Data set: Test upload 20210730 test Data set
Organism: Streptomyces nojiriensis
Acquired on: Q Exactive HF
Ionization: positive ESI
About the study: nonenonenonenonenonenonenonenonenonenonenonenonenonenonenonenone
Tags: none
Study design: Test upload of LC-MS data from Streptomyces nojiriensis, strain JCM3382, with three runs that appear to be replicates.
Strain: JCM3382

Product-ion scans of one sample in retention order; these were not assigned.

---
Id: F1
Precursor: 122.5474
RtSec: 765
mz_array: [56.9657, 70.0132, 79.0185, 88.0237, 97.0289]
intensity_array: [35, 7, 76, 100, 10]

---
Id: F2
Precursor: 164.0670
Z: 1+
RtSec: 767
mz_array: [82.0144, 100.0248, 101.0255, 102.0223, 118.0351, 119.0359, 120.0326, 121.9581, 123.0405, 123.9549, 140.0298, 141.0508, 142.9669]
intensity_array: [14, 100, 13, 11, 39, 6, 5, 8, 11, 6, 8, 5, 19]

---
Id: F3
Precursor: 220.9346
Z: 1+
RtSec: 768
mz_array: [56.9656, 57.0707, 70.9425, 89.0603, 90.9772, 97.9919, 111.9685, 112.9671, 116.0025, 119.0497, 129.9791, 130.9773, 133.0378, 134.0126, 135.0331, 139.9240, 139.9629, 140.9618, 153.9805, 155.9333, 155.9736, 156.9701, 157.9344, 157.9734, 158.9715, 174.9850, 175.9630, 175.9838, 176.9805, 194.9916, 198.0007, 199.9965, 203.1434, 219.1743]
intensity_array: [7, 8, 4, 7, 49, 9, 15, 8, 5, 4, 8, 5, 4, 5, 6, 10, 11, 10, 6, 5, 4, 8, 9, 17, 16, 49, 4, 6, 52, 16, 22, 70, 14, 100]

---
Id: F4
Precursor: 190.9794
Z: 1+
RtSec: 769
mz_array: [100.0247, 105.9633, 107.9602, 110.0089, 118.0350, 128.0193, 129.0204, 146.0297, 149.9528, 151.0352, 151.9497, 167.9633, 169.9599]
intensity_array: [9, 65, 34, 12, 4, 100, 11, 19, 19, 7, 11, 13, 7]

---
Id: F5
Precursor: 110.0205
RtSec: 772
mz_array: [87.0046, 88.0047, 93.0578, 94.0611, 96.0097, 97.0100, 98.0076, 108.0811]
intensity_array: [56, 10, 100, 14, 21, 24, 5, 71]

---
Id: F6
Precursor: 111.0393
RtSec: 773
mz_array: [87.0046, 88.0047, 89.0026, 94.0610, 96.0098, 97.0099, 98.0071, 100.0115, 106.0152, 109.0844]
intensity_array: [100, 20, 6, 13, 35, 42, 9, 13, 7, 11]

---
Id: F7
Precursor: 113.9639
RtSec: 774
mz_array: [71.0298, 72.0285, 80.0350, 81.0337, 91.0016, 92.0000, 92.9994, 100.0068, 100.0247]
intensity_array: [100, 14, 56, 8, 28, 17, 7, 4, 5]

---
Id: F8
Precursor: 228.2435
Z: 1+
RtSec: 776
mz_array: [57.0707, 75.9360, 76.9335, 83.0860, 84.9602, 90.9772, 114.9567, 115.9543, 116.9519, 117.9600, 117.9800, 118.9678, 119.9753, 121.9731, 128.9506, 132.9568, 132.9670, 133.9647, 134.9624, 135.9701, 136.9598, 141.9836, 142.9915, 144.9564, 145.9541, 146.9611, 152.9725, 161.9693, 162.9672, 163.9410, 163.9648, 165.9624, 181.9512, 181.9762, 186.9810, 228.2436]
intensity_array: [2, 2, 2, 2, 5, 41, 3, 5, 14, 8, 2, 5, 16, 2, 3, 4, 2, 6, 11, 4, 2, 4, 4, 6, 6, 2, 2, 4, 12, 8, 25, 3, 8, 3, 2, 100]

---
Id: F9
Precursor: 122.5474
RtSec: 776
mz_array: [56.9657, 70.0132, 79.0185, 88.0237, 97.0289]
intensity_array: [35, 7, 73, 100, 10]

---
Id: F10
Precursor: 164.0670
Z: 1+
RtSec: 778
mz_array: [82.0144, 100.0248, 101.0255, 102.0223, 118.0352, 119.0360, 120.0325, 121.9580, 123.0405, 123.9549, 140.0298, 141.0509, 142.9669]
intensity_array: [13, 100, 13, 12, 38, 5, 5, 7, 11, 5, 7, 5, 16]

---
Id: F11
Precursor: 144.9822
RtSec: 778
mz_array: [56.9657, 62.9299, 70.0131, 79.0185, 88.0237, 97.0081, 97.0288, 103.9559, 120.0238, 121.9663, 122.0194, 123.9644, 124.0151]
intensity_array: [11, 7, 6, 63, 100, 4, 11, 5, 9, 47, 47, 19, 7]

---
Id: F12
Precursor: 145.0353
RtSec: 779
mz_array: [56.9657, 62.9299, 79.0185, 88.0237, 90.0200, 97.0081, 97.0289, 102.9897, 103.9559, 111.9948, 120.0238, 121.9664, 122.0194, 123.9645, 124.0150]
intensity_array: [14, 9, 63, 100, 4, 6, 15, 5, 6, 5, 12, 64, 69, 27, 9]

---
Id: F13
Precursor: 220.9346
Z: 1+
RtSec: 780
mz_array: [55.0549, 56.9657, 57.0705, 70.9423, 90.9772, 111.9685, 112.9668, 116.0023, 129.9789, 133.0373, 139.9240, 139.9632, 140.9614, 153.9801, 154.9843, 156.9703, 157.9336, 157.9737, 158.9725, 174.9851, 176.9806, 194.9912, 198.0011, 198.9779, 199.9965, 203.1433, 205.1595, 219.1744]
intensity_array: [5, 5, 5, 4, 56, 14, 7, 5, 5, 7, 12, 14, 9, 4, 4, 9, 6, 19, 13, 46, 47, 11, 20, 5, 69, 12, 5, 100]

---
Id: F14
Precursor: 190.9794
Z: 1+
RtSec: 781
mz_array: [100.0248, 105.9633, 107.9602, 110.0090, 128.0193, 129.0204, 146.0298, 149.9528, 151.0352, 151.9496, 167.9634, 169.9601]
intensity_array: [10, 64, 33, 11, 100, 10, 19, 18, 9, 10, 13, 7]

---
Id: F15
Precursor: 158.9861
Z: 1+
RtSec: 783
mz_array: [55.9352, 56.9656, 58.0659, 72.0815, 74.9382, 75.9360, 76.9337, 84.9603, 89.1078, 90.9772, 92.9487, 94.9438, 106.9921, 115.9643, 116.9620, 117.9597, 119.9574, 125.0027, 126.1281, 128.0197, 133.9748, 134.9726, 135.9702, 138.0339]
intensity_array: [4, 9, 5, 100, 21, 6, 15, 7, 5, 27, 7, 5, 6, 67, 8, 70, 7, 22, 14, 5, 19, 7, 17, 22]

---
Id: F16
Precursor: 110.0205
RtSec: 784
mz_array: [87.0046, 88.0048, 93.0578, 94.0611, 96.0097, 97.0100, 98.0075, 108.0811]
intensity_array: [60, 14, 100, 12, 20, 20, 6, 77]

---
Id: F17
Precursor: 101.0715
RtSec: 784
mz_array: [56.9657, 59.0613, 60.0452, 79.0185, 88.0237]
intensity_array: [17, 38, 100, 6, 11]

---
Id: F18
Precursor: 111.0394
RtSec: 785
mz_array: [72.9378, 86.0070, 87.0046, 88.0048, 89.0026, 94.0609, 96.0097, 97.0099, 98.0075, 100.0113, 106.0154, 109.0845]
intensity_array: [4, 6, 100, 18, 10, 12, 34, 42, 17, 9, 6, 11]

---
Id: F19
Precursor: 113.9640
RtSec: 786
mz_array: [71.0298, 72.0285, 80.0350, 81.0336, 83.0383, 91.0016, 92.0001, 92.9994, 100.0068, 100.0247]
intensity_array: [100, 13, 57, 8, 5, 29, 18, 7, 5, 5]

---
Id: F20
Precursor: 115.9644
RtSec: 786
mz_array: [71.0298, 72.0285, 80.0350, 81.0337, 83.0383, 91.0016, 92.0000, 92.9994, 100.0247]
intensity_array: [100, 20, 36, 8, 5, 18, 17, 14, 5]

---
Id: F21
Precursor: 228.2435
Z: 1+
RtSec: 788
mz_array: [75.9362, 76.9336, 84.9603, 90.9772, 114.9564, 115.9543, 116.9519, 117.9598, 117.9800, 118.9498, 118.9676, 119.9572, 119.9754, 121.9728, 128.9509, 132.9567, 132.9669, 133.9644, 134.9623, 135.9703, 136.9599, 141.9831, 142.9910, 144.9568, 145.9541, 146.9608, 161.9692, 162.9669, 163.9414, 163.9647, 164.9662, 165.9623, 181.9513, 181.9749, 186.9819, 228.2436]
intensity_array: [5, 5, 6, 64, 4, 7, 26, 16, 5, 4, 10, 4, 23, 4, 3, 4, 4, 10, 20, 5, 4, 6, 4, 9, 9, 4, 6, 22, 11, 43, 3, 6, 8, 7, 4, 100]

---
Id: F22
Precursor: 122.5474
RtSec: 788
mz_array: [56.9657, 70.0132, 79.0185, 88.0237, 97.0289]
intensity_array: [36, 7, 76, 100, 10]

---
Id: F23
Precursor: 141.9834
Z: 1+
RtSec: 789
mz_array: [56.9656, 70.0132, 79.0185, 88.0237, 97.0289, 120.0238]
intensity_array: [8, 4, 59, 100, 13, 8]

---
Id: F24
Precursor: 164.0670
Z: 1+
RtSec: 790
mz_array: [82.0144, 100.0247, 101.0255, 102.0223, 118.0351, 119.0360, 120.0325, 121.9580, 123.0404, 123.9548, 140.0297, 141.0508, 142.9669]
intensity_array: [12, 100, 14, 13, 43, 6, 6, 8, 12, 5, 8, 7, 19]

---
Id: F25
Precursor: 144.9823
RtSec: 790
mz_array: [56.9657, 62.9299, 70.0132, 79.0185, 88.0237, 90.0200, 97.0289, 103.9559, 120.0238, 121.9664, 122.0194, 123.9645, 124.0151, 144.9822]
intensity_array: [12, 6, 6, 63, 100, 4, 12, 4, 8, 50, 45, 20, 6, 4]

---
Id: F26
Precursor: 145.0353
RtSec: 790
mz_array: [56.9656, 62.9299, 70.0132, 79.0185, 88.0237, 90.0200, 97.0080, 97.0289, 102.9898, 103.9559, 111.9949, 120.0237, 121.9663, 122.0194, 123.9645, 124.0151]
intensity_array: [12, 9, 6, 59, 100, 5, 6, 16, 4, 7, 4, 11, 66, 68, 29, 8]

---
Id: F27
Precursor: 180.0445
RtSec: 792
mz_array: [56.9657, 97.9918, 98.9616, 116.0021, 116.9721, 139.9878, 140.9514, 140.9960, 178.1228]
intensity_array: [100, 67, 6, 32, 65, 54, 4, 5, 5]

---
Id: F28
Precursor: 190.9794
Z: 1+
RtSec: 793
mz_array: [100.0247, 105.9633, 107.9602, 110.0089, 128.0193, 129.0204, 146.0298, 149.0185, 149.9529, 151.0352, 151.9495, 167.9634, 169.9602]
intensity_array: [8, 61, 32, 12, 100, 11, 21, 4, 18, 8, 9, 12, 5]

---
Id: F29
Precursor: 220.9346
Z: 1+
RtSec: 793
mz_array: [56.9657, 57.0707, 90.9771, 95.0862, 97.9918, 111.9687, 112.9672, 116.0021, 119.0491, 129.9795, 133.0378, 139.9240, 139.9630, 140.9615, 153.9807, 155.9335, 156.9693, 157.9348, 157.9735, 158.9719, 174.9848, 175.9623, 176.9805, 178.1592, 181.9871, 194.9915, 198.0006, 198.9791, 199.9964, 203.1435, 205.1587, 219.1405, 219.1743, 219.1946]
intensity_array: [6, 6, 53, 5, 4, 12, 9, 5, 5, 8, 7, 7, 20, 11, 5, 6, 5, 8, 16, 19, 46, 7, 48, 5, 5, 11, 21, 4, 71, 12, 8, 5, 100, 6]

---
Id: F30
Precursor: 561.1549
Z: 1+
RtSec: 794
mz_array: [280.0727, 281.0799, 282.0835, 501.1306]
intensity_array: [83, 100, 18, 4]

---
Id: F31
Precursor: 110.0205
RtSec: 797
mz_array: [87.0046, 88.0048, 89.0024, 93.0578, 94.0611, 96.0097, 97.0099, 98.0076, 108.0811]
intensity_array: [52, 11, 4, 100, 12, 20, 24, 9, 75]

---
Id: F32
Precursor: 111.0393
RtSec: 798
mz_array: [87.0045, 88.0047, 89.0026, 94.0611, 96.0098, 97.0099, 98.0075, 100.0115, 106.0154, 109.0843]
intensity_array: [100, 28, 10, 12, 39, 49, 19, 15, 10, 13]

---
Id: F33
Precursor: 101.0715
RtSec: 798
mz_array: [56.9657, 59.0613, 60.0452, 61.0404, 79.0185, 88.0237]
intensity_array: [18, 48, 100, 5, 7, 10]

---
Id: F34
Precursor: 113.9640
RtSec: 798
mz_array: [71.0298, 72.0285, 80.0350, 81.0337, 83.0385, 91.0016, 92.0001, 92.9995, 100.0247]
intensity_array: [100, 13, 53, 8, 4, 29, 17, 7, 5]

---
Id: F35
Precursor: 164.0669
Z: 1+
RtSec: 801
mz_array: [82.0144, 100.0248, 101.0255, 102.0223, 118.0351, 119.0358, 120.0325, 121.9580, 123.0405, 123.9549, 140.0297, 141.0507, 142.9669]
intensity_array: [13, 100, 14, 12, 39, 5, 5, 7, 10, 5, 6, 5, 17]

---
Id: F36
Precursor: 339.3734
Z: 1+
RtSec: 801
mz_array: [72.0815, 73.0850, 322.3466, 323.3498]
intensity_array: [100, 5, 83, 23]

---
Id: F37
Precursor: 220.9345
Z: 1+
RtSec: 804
mz_array: [56.9655, 57.0705, 90.9772, 97.9917, 111.9685, 112.9669, 129.9788, 133.0368, 139.9237, 139.9631, 140.9613, 149.0230, 153.9807, 154.9851, 155.9332, 156.9695, 157.9336, 157.9736, 158.9716, 174.9847, 175.1129, 176.9806, 194.9912, 198.0010, 198.9787, 199.9964, 203.1431, 205.1588, 219.1743]
intensity_array: [6, 5, 41, 6, 15, 7, 5, 6, 7, 12, 11, 4, 7, 5, 4, 6, 5, 16, 11, 32, 4, 46, 10, 13, 5, 58, 10, 11, 100]

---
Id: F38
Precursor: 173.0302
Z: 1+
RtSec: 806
mz_array: [72.0451, 88.9530, 89.0714, 97.0078, 99.0036, 107.9508, 120.0236, 122.0194, 125.9612, 127.9896, 130.0075, 130.9664, 132.0035, 145.0350, 148.0181, 148.9770, 150.0141, 171.1490, 173.0301]
intensity_array: [5, 5, 8, 8, 7, 8, 5, 43, 9, 5, 5, 21, 19, 4, 9, 47, 100, 13, 7]

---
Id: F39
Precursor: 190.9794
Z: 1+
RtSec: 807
mz_array: [100.0248, 105.9633, 107.9602, 110.0089, 128.0193, 129.0204, 146.0297, 149.9527, 151.0352, 151.9495, 159.1168, 167.9633, 169.9602]
intensity_array: [9, 55, 28, 11, 100, 10, 20, 16, 8, 9, 7, 11, 6]

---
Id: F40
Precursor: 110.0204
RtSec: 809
mz_array: [87.0046, 88.0046, 93.0577, 94.0610, 96.0097, 97.0099, 98.0076, 100.0115, 108.0810]
intensity_array: [62, 12, 100, 12, 24, 27, 5, 7, 79]
